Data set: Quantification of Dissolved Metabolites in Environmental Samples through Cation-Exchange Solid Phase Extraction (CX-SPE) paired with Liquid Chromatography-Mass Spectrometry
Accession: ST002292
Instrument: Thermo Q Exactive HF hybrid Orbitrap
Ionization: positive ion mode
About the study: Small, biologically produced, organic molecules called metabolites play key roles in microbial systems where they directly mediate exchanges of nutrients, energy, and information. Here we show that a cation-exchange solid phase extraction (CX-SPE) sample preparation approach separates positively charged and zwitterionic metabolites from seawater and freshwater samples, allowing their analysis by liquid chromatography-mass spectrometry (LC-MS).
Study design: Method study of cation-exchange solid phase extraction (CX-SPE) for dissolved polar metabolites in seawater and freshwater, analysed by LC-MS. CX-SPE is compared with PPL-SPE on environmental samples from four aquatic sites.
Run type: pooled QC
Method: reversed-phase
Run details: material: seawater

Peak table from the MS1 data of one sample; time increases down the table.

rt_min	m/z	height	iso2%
6.36	243.065	5.4e4	-
6.36	225.055	5.2e4	-
6.36	199.988	4.4e5	-
6.36	198.149	1.5e5	-
6.36	216.159	1.0e5	-
6.37	233.201	1.5e5	-
6.37	180.138	1.2e5	-
6.37	296.141	5.2e4	-
6.38	422.097	7.1e4	-
6.38	200.074	1.4e5	-
6.38	201.131	9.5e4	-
6.39	181.054	1.3e5	-
6.39	255.159	9.9e4	-
6.40	102.533	3.2e5	-
6.41	167.549	1.3e5	-
6.42	156.991	1.9e5	-
6.42	222.507	9.0e4	-
6.43	177.091	1.0e5	-
6.43	153.993	8.9e4	-
6.43	202.217	6.8e4	-
6.43	356.132	6.8e4	-
6.43	141.983	5.0e4	-
6.43	210.205	9.9e4	-
6.43	174.999	6.0e4	-
6.44	447.347	1.9e5	-
6.44	109.522	1.7e5	-
6.44	184.821	1.2e5	-
6.44	124.043	1.2e5	-
6.44	392.288	1.0e5	-
6.44	158.986	8.3e4	-
6.44	111.541	2.6e5	-
6.44	247.178	2.2e5	-
6.44	222.508	1.4e5	-
6.44	152.036	9.4e4	-
6.44	113.036	9.3e4	-
6.45	102.092	2.9e5	-
6.45	101.985	1.3e5	-
6.45	98.995	1.2e5	-
6.45	111.522	6.8e4	-
6.45	128.036	5.8e4	-
